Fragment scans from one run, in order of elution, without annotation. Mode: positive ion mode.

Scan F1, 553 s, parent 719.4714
strong: m/z 719.468 / 413.258 / 392.283 / 333.286 / 391.268 / 226.949 / 715.541 / 261.148 / 438.503
weak: m/z 716.566 / 477.316 / 653.459 / 153.051 / 487.353 / 181.082 / 242.925 / 500.402 / 519.400

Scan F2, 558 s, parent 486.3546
strong: m/z 486.354 / 374.228
weak: m/z 375.233 / 262.102 / 376.237 / 244.092 / 483.524 / 483.381 / 267.129 / 118.070

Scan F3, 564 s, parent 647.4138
strong: m/z 647.415 / 645.490 / 312.320 / 644.425 / 281.131 / 645.425
weak: m/z 465.319 / 309.160 / 587.387 / 311.295 / 475.375 / 226.947 / 613.427 / 282.137 / 392.289 / 309.248 / 612.397 / 379.926

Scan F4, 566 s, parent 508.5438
strong: m/z 508.545
weak: m/z 505.341 / 371.161 / 506.329 / 137.132 / 323.193 / 393.662 / 505.373 / 201.044 / 283.208 / 493.830 / 277.168 / 372.879 / 171.099 / 282.194 / 287.154 / 326.235 / 193.214

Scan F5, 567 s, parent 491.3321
strong: m/z 491.330 / 379.202 / 488.400 / 489.261 / 221.066 / 222.935 / 427.350 / 460.679
weak: m/z 247.128 / 489.385 / 301.271 / 235.078 / 309.171 / 319.230 / 227.952 / 123.044 / 220.939 / 183.118

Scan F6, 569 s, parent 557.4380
strong: m/z 284.294 / 285.296 / 557.442
weak: m/z 555.404 / 151.151 / 555.476 / 402.854 / 459.387 / 555.346 / 321.246 / 499.380 / 220.141 / 226.951 / 177.163 / 284.959 / 149.127 / 94.891 / 219.055

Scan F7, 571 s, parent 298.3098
strong: m/z 298.308 / 109.102
weak: m/z 94.076 / 218.178 / 226.212 / 188.099 / 137.097 / 281.314 / 213.165 / 119.088 / 184.891 / 94.040 / 178.985 / 282.156 / 125.045 / 146.082 / 181.001 / 126.962

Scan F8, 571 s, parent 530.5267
strong: m/z 530.525 / 398.359 / 528.552 / 177.115 / 353.370 / 245.026 / 502.425 / 275.162 / 376.743 / 352.347 / 447.238 / 528.822 / 193.083 / 213.106 / 425.301 / 427.286 / 461.374 / 284.300

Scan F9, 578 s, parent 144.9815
strong: m/z 123.964 / 103.956 / 133.961 / 132.077 / 130.063 / 131.961
weak: m/z 121.964 / 131.057 / 131.995

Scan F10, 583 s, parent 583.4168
strong: m/z 225.075 / 179.069
weak: m/z 207.064 / 226.077 / 197.082 / 151.074 / 581.365 / 281.137 / 208.069 / 389.256 / 161.058 / 264.116 / 242.923 / 243.091 / 468.372 / 525.412 / 581.457 / 299.151

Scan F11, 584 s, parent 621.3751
strong: m/z 619.384 / 237.115 / 619.463 / 217.088 / 587.523 / 149.136 / 333.165 / 482.303 / 588.667 / 367.157 / 478.221 / 519.254 / 158.970 / 403.288 / 333.202 / 466.519 / 618.326 / 618.546

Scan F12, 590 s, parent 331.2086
strong: m/z 331.205 / 312.184
weak: m/z 238.195 / 128.955 / 304.210 / 329.192 / 180.121 / 109.098 / 194.125 / 133.994 / 253.048 / 310.060 / 207.871 / 115.083 / 287.174 / 184.105 / 263.120 / 273.145

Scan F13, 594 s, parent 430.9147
strong: m/z 226.953 / 158.963 / 429.336 / 429.286
weak: m/z 164.096 / 179.060 / 391.298 / 289.141 / 428.416 / 429.186 / 134.057 / 166.869 / 223.089 / 311.287 / 321.210 / 361.268 / 136.109 / 296.114

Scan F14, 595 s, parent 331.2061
strong: m/z 331.204
weak: m/z 133.079 / 94.947 / 137.060 / 145.061 / 231.100 / 291.052 / 229.113 / 329.188 / 268.262 / 203.106 / 305.228 / 193.083 / 213.101 / 252.760 / 275.126 / 284.260 / 240.267

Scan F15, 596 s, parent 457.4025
strong: m/z 455.305 / 227.252 / 418.372 / 250.947 / 255.117 / 198.094 / 205.160 / 136.022 / 455.514 / 271.159 / 401.264 / 149.100 / 193.085 / 427.245 / 158.969 / 372.159 / 135.114 / 185.891

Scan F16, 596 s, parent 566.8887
strong: m/z 226.950 / 158.962 / 520.581 / 282.316 / 530.523
weak: m/z 563.377 / 565.347 / 133.088 / 362.921 / 248.057 / 255.088 / 161.055 / 177.128 / 367.215 / 211.049 / 281.137 / 310.312 / 223.115

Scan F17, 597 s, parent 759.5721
strong: m/z 759.571
weak: m/z 467.531 / 466.535 / 420.894 / 757.544 / 226.971 / 695.441 / 674.475 / 689.446 / 756.466 / 184.069 / 480.545 / 389.214 / 377.273 / 106.067 / 216.159 / 241.734 / 675.470

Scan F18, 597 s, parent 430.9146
strong: m/z 158.962 / 210.095 / 86.120 / 226.955 / 186.116 / 373.296 / 182.052 / 125.016 / 311.301 / 325.812 / 111.118 / 275.158 / 301.141 / 428.265
weak: m/z 429.228 / 233.046 / 266.144 / 319.178

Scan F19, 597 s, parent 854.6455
strong: m/z 854.641 / 466.529 / 362.927 / 226.950
weak: m/z 719.415 / 520.360 / 209.135 / 583.890 / 177.115 / 467.529 / 267.103 / 787.503 / 528.346 / 723.362 / 331.129 / 556.829 / 787.567 / 497.350

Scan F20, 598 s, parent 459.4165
strong: m/z 459.413 / 457.390 / 401.300 / 457.305
weak: m/z 401.264 / 399.360 / 457.291 / 457.350 / 269.117 / 287.133 / 191.067 / 391.275 / 295.141 / 297.138 / 235.129 / 412.275 / 319.182 / 403.312

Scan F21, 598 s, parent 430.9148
strong: m/z 226.950 / 158.963
weak: m/z 429.364 / 429.330 / 227.952 / 429.278 / 390.370 / 373.200 / 380.954 / 234.139 / 376.198 / 429.293 / 276.170 / 429.261 / 295.223 / 219.131 / 373.297 / 189.809

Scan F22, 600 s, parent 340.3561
strong: m/z 340.355
weak: m/z 116.104 / 144.133 / 102.089 / 103.092 / 179.108 / 181.055 / 142.938 / 172.170 / 163.148 / 224.104 / 284.149 / 184.894 / 328.351 / 109.098 / 135.112 / 304.196 / 338.334

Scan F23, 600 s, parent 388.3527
strong: m/z 373.274 / 231.097 / 341.199 / 269.167 / 237.112 / 261.119 / 329.174 / 283.150 / 184.889 / 193.084 / 163.067 / 179.137 / 209.122 / 320.217 / 386.342 / 135.116 / 229.858 / 264.122

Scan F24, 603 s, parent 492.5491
strong: m/z 492.552
weak: m/z 490.323 / 291.156 / 490.543 / 489.427 / 259.127 / 270.318 / 321.183 / 309.169 / 365.423 / 166.058 / 138.067 / 249.145 / 489.394 / 135.115 / 108.891 / 126.117 / 313.206

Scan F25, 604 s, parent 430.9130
strong: m/z 158.964 / 226.951 / 428.318 / 429.332
weak: m/z 429.222 / 429.295 / 90.989 / 121.067 / 345.198 / 365.198 / 410.316 / 227.960 / 196.108 / 390.333 / 133.089 / 295.111 / 331.212 / 344.089

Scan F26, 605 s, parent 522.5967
strong: m/z 522.597
weak: m/z 520.397 / 520.365 / 270.315 / 519.482 / 465.522 / 282.322 / 464.531 / 519.408 / 123.039 / 269.337 / 520.535 / 438.286 / 519.319 / 311.152 / 308.154 / 255.283 / 371.147

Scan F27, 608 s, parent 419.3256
strong: m/z 417.266 / 293.141 / 417.307 / 359.270 / 319.192 / 417.146 / 121.063 / 333.244 / 193.083 / 313.199 / 371.243 / 90.975 / 309.165 / 207.087 / 372.290 / 209.078 / 249.029 / 179.175

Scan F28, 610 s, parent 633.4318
strong: m/z 633.436 / 226.951 / 521.314
weak: m/z 158.964 / 631.485 / 571.498 / 631.530 / 631.382 / 570.503 / 522.310 / 631.280 / 131.922 / 630.523 / 133.096 / 294.930 / 352.327 / 631.332 / 169.010

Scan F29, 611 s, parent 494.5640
strong: m/z 494.564 / 492.547
weak: m/z 270.315 / 491.319 / 211.095 / 491.356 / 314.083 / 438.260 / 305.222 / 329.857 / 133.081 / 305.775 / 349.318 / 267.165 / 277.210 / 140.043 / 409.210 / 279.184

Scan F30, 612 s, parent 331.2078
strong: m/z 331.204
weak: m/z 189.119 / 123.117 / 123.081 / 229.114 / 208.929 / 314.235 / 119.082 / 329.179 / 208.070 / 137.097 / 121.104 / 185.130 / 242.150 / 328.748 / 329.160 / 240.264 / 273.172

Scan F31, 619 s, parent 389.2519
strong: m/z 389.249 / 387.237
weak: m/z 161.093 / 213.165 / 319.966 / 331.203 / 111.078 / 333.185 / 159.091 / 233.117 / 263.715 / 179.126 / 305.162 / 387.279 / 345.226 / 99.078 / 223.056 / 334.147

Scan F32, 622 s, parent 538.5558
strong: m/z 536.611 / 492.548 / 493.556
weak: m/z 299.063 / 282.313 / 520.547 / 254.284 / 255.285 / 284.295 / 109.101 / 281.050 / 494.563 / 252.178 / 265.972 / 149.044 / 95.087 / 252.276 / 444.297

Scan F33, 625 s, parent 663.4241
strong: m/z 663.425 / 661.456 / 593.338 / 362.926 / 659.538 / 226.948 / 181.080 / 270.989 / 608.434 / 602.136 / 398.896 / 507.337 / 660.564 / 409.275
weak: m/z 604.453 / 659.485 / 221.229 / 242.937

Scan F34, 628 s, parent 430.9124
strong: m/z 158.963 / 429.264 / 226.948 / 292.679 / 414.159 / 156.982 / 323.029 / 371.224
weak: m/z 144.071 / 280.152 / 295.109 / 125.024 / 163.078 / 230.113 / 112.118 / 123.113 / 203.102 / 279.183

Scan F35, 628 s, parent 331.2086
strong: m/z 331.210
weak: m/z 263.128 / 240.256 / 285.104 / 105.882 / 109.101 / 259.124 / 312.231 / 107.075 / 329.150 / 214.155 / 188.105 / 264.136 / 207.138 / 239.196 / 290.884 / 315.267

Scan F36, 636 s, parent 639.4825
strong: m/z 225.074
weak: m/z 207.064 / 243.081 / 179.071 / 226.950 / 197.082 / 226.078 / 283.268 / 211.062 / 264.116 / 571.490 / 235.062 / 161.059 / 265.126 / 192.135 / 355.212 / 251.171 / 496.837

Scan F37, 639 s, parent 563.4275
strong: m/z 226.951 / 563.423 / 158.962 / 561.348 / 451.301
weak: m/z 520.585 / 282.311 / 561.365 / 449.283 / 535.997 / 561.377 / 561.431 / 339.180 / 560.479 / 561.306 / 267.165 / 560.424 / 339.983

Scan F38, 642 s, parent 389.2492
strong: m/z 389.250
weak: m/z 333.202 / 387.234 / 387.218 / 387.241 / 180.078 / 347.229 / 215.134 / 275.162 / 247.127 / 261.151 / 387.169 / 321.131 / 135.114 / 315.110 / 387.289 / 119.084 / 290.858

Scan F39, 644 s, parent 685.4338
strong: m/z 685.434 / 683.435 / 683.559
weak: m/z 335.217 / 392.300 / 399.356 / 239.147 / 457.375 / 683.603 / 238.117 / 682.582 / 683.485 / 682.130 / 615.482 / 473.357 / 226.947 / 286.309 / 347.232

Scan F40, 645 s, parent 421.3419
strong: m/z 419.273
weak: m/z 418.308 / 149.031 / 251.126 / 254.246 / 194.921 / 149.133 / 288.182 / 361.252 / 110.098 / 257.139 / 293.126 / 365.195 / 345.214 / 354.173 / 356.225 / 149.093 / 226.946

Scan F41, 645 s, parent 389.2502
strong: m/z 389.249
weak: m/z 387.229 / 387.177 / 251.124 / 147.002 / 188.229 / 287.146 / 334.146 / 166.087 / 243.063 / 195.990 / 335.188 / 252.984 / 214.121 / 256.144 / 223.139 / 254.039 / 261.154

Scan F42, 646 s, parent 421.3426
strong: m/z 419.271 / 309.153
weak: m/z 419.218 / 295.155 / 303.177 / 377.176 / 278.139 / 363.168 / 319.144 / 126.134 / 361.221 / 357.331 / 404.188 / 137.020 / 172.168 / 263.140 / 421.339 / 251.127

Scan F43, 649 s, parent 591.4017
strong: m/z 589.441 / 591.402 / 265.177 / 588.434
weak: m/z 283.186 / 151.147 / 588.545 / 480.510 / 589.543 / 201.157 / 435.246 / 177.088 / 588.482 / 249.195 / 282.311 / 97.099 / 417.282 / 477.338

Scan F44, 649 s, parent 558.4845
strong: m/z 558.486
weak: m/z 555.471 / 556.476 / 182.057 / 555.363 / 193.128 / 137.058 / 556.336 / 475.307 / 216.928 / 110.072 / 389.350 / 501.334 / 130.091 / 158.959 / 181.061 / 460.278 / 193.087

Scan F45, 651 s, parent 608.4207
strong: m/z 608.422
weak: m/z 606.405 / 606.655 / 546.448 / 605.521 / 605.430 / 133.082 / 605.915 / 155.062 / 494.579 / 549.418 / 262.254 / 492.554 / 584.303 / 137.131 / 173.131 / 367.209 / 572.574

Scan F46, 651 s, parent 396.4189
strong: m/z 396.418 / 172.169
weak: m/z 158.152 / 173.172 / 98.098 / 186.191 / 158.173 / 97.097 / 187.113 / 159.161 / 200.200 / 111.066 / 190.229 / 237.155 / 376.400 / 151.112 / 268.309 / 168.172

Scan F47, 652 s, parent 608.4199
strong: m/z 608.420
weak: m/z 545.431 / 262.248 / 606.840 / 295.180 / 588.664 / 137.135 / 339.353 / 394.208 / 291.196 / 273.268 / 308.157 / 283.319 / 379.287 / 557.523 / 335.328 / 606.893 / 377.378

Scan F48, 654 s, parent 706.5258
strong: m/z 706.529 / 594.394 / 703.534 / 703.619 / 541.477 / 613.590 / 344.177 / 310.250 / 520.326 / 548.377 / 446.242 / 226.937 / 235.161 / 362.189 / 534.584 / 268.123 / 230.163 / 465.192

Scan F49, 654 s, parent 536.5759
strong: m/z 536.578 / 282.313
weak: m/z 255.279 / 254.278 / 262.251 / 520.530 / 284.290 / 533.408 / 473.324 / 333.170 / 347.156 / 477.382 / 175.145 / 533.322 / 432.264 / 534.496 / 475.414 / 533.562

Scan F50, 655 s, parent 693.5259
strong: m/z 693.523
weak: m/z 691.534 / 126.974 / 399.254 / 243.161 / 691.470 / 391.323 / 293.148 / 381.145 / 387.267 / 123.046 / 117.089 / 640.544 / 631.208 / 652.823 / 689.624 / 691.501 / 192.103

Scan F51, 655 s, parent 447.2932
strong: m/z 447.289
weak: m/z 445.283 / 445.329 / 277.177 / 363.870 / 416.267 / 244.065 / 197.070 / 149.054 / 205.091 / 275.153 / 319.194 / 309.165 / 104.968 / 341.196 / 362.774 / 221.110 / 320.212

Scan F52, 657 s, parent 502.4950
strong: m/z 502.495 / 500.519 / 181.082
weak: m/z 117.090 / 457.270 / 207.097 / 417.303 / 373.167 / 231.107 / 387.294 / 483.342 / 315.266 / 263.208 / 385.252 / 139.123 / 446.474 / 277.181 / 287.130

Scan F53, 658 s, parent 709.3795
strong: m/z 706.518 / 226.949 / 707.522 / 480.508 / 158.959 / 679.937 / 707.456 / 575.224 / 427.279 / 507.185 / 494.567 / 594.410 / 484.423 / 485.405 / 393.212 / 501.467 / 533.096 / 561.393

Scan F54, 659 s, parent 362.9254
strong: m/z 361.268 / 361.226 / 158.962 / 193.081 / 226.951 / 360.250 / 153.058
weak: m/z 263.161 / 227.949 / 321.110 / 296.138 / 269.311 / 249.109 / 179.100 / 215.090 / 193.111 / 206.153 / 319.187

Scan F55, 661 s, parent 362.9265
strong: m/z 361.271 / 158.963 / 226.947 / 361.233 / 361.188
weak: m/z 193.082 / 361.128 / 305.176 / 231.051 / 237.144 / 197.040 / 319.199 / 61.002 / 249.107 / 293.166 / 159.044 / 237.113 / 304.205

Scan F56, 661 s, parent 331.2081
strong: m/z 331.209
weak: m/z 273.145 / 200.112 / 274.158 / 289.162 / 218.971 / 176.145 / 129.069 / 263.125 / 139.072 / 169.088 / 329.158 / 203.142 / 110.039 / 121.098 / 233.088 / 329.202 / 285.182

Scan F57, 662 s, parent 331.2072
strong: m/z 331.209 / 329.183
weak: m/z 289.052 / 322.152 / 119.086 / 157.081 / 172.110 / 317.205 / 183.066 / 299.149 / 256.259 / 272.130 / 180.047 / 272.219 / 145.097 / 268.269 / 148.129

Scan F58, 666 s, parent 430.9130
strong: m/z 429.234 / 158.963 / 226.954 / 311.296 / 429.278 / 109.063 / 183.185 / 213.160 / 107.967 / 429.345 / 235.140 / 261.146 / 314.210 / 384.374 / 429.055 / 173.015 / 275.153 / 163.039

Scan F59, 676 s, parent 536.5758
strong: m/z 536.577
weak: m/z 254.286 / 264.268 / 492.554 / 282.273 / 291.154 / 282.318 / 534.437 / 495.254 / 226.953 / 195.069 / 328.337 / 409.190 / 180.063 / 200.951 / 363.294 / 265.272 / 301.163

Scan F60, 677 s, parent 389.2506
strong: m/z 389.248 / 387.228
weak: m/z 387.219 / 373.228 / 111.080 / 374.248 / 331.823 / 189.089 / 181.090 / 335.177 / 211.827 / 327.119 / 341.192 / 178.985 / 203.104 / 255.057 / 255.103 / 161.060

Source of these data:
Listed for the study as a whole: Acropora, Porites
Acquired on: maXis
Sample: transect sample: B; method: maXis qTOF positive mode; material: coral or algae tissue disc; extract: 70% methanol; setting: Flint island
Data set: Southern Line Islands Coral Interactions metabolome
